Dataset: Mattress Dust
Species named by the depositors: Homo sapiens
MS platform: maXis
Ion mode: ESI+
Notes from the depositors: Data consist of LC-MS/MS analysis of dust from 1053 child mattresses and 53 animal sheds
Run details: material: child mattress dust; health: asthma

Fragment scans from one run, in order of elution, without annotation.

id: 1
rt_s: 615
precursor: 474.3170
m_z: [144.0732, 177.1126, 339.3232, 340.3286, 397.3307, 471.3665, 472.3685, 474.3152]
rel: [7, 10, 18, 13, 24, 100, 73, 81]

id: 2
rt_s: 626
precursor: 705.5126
m_z: [705.5129]
rel: [100]

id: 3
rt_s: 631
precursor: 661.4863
m_z: [661.4846]
rel: [100]

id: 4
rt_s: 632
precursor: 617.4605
m_z: [617.4600]
rel: [100]

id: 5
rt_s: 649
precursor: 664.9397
m_z: [133.0869, 144.0759, 188.1036, 377.2130, 664.9373]
rel: [7, 9, 8, 8, 100]

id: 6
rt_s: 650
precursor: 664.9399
m_z: [133.0851, 144.0763, 664.9415]
rel: [8, 13, 100]

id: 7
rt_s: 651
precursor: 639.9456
m_z: [117.0913, 133.0858, 144.0761, 166.0878, 177.1128, 188.1032, 333.1886, 377.2171]
rel: [31, 100, 58, 77, 70, 44, 52, 28]

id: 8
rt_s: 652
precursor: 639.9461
m_z: [133.0852, 144.0776, 166.0883, 177.1129, 188.1026, 210.1181, 333.1851, 427.3072]
rel: [100, 69, 26, 66, 31, 25, 24, 22]

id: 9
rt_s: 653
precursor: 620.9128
m_z: [117.0950, 133.0854, 144.0747, 166.0884, 177.1101, 333.1894, 377.2118, 620.9087]
rel: [6, 6, 10, 8, 12, 9, 8, 100]

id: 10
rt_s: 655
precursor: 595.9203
m_z: [131.0681, 133.0870, 144.0771, 166.0889, 177.1117, 188.1048, 221.1389, 289.1648, 377.2122]
rel: [31, 100, 56, 42, 81, 30, 53, 30, 33]

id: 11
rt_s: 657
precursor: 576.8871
m_z: [133.0846, 144.0754, 177.1108, 261.1321, 377.2128, 570.3194, 574.4211, 576.8863]
rel: [20, 11, 9, 9, 10, 10, 8, 100]

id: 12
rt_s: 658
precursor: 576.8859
m_z: [133.0827, 166.0897, 177.1122, 421.2454, 576.8865]
rel: [8, 9, 12, 11, 100]

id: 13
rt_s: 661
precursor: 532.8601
m_z: [133.0878, 144.0734, 177.1121, 289.1653, 525.3036, 530.4240, 532.8583]
rel: [9, 13, 11, 7, 7, 10, 100]

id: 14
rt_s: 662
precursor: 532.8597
m_z: [133.0885, 144.0777, 177.1103, 530.4084, 532.8594]
rel: [9, 9, 17, 8, 100]

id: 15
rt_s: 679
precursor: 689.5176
m_z: [689.5170]
rel: [100]

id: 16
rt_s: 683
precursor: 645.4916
m_z: [643.4774, 645.4908]
rel: [3, 100]
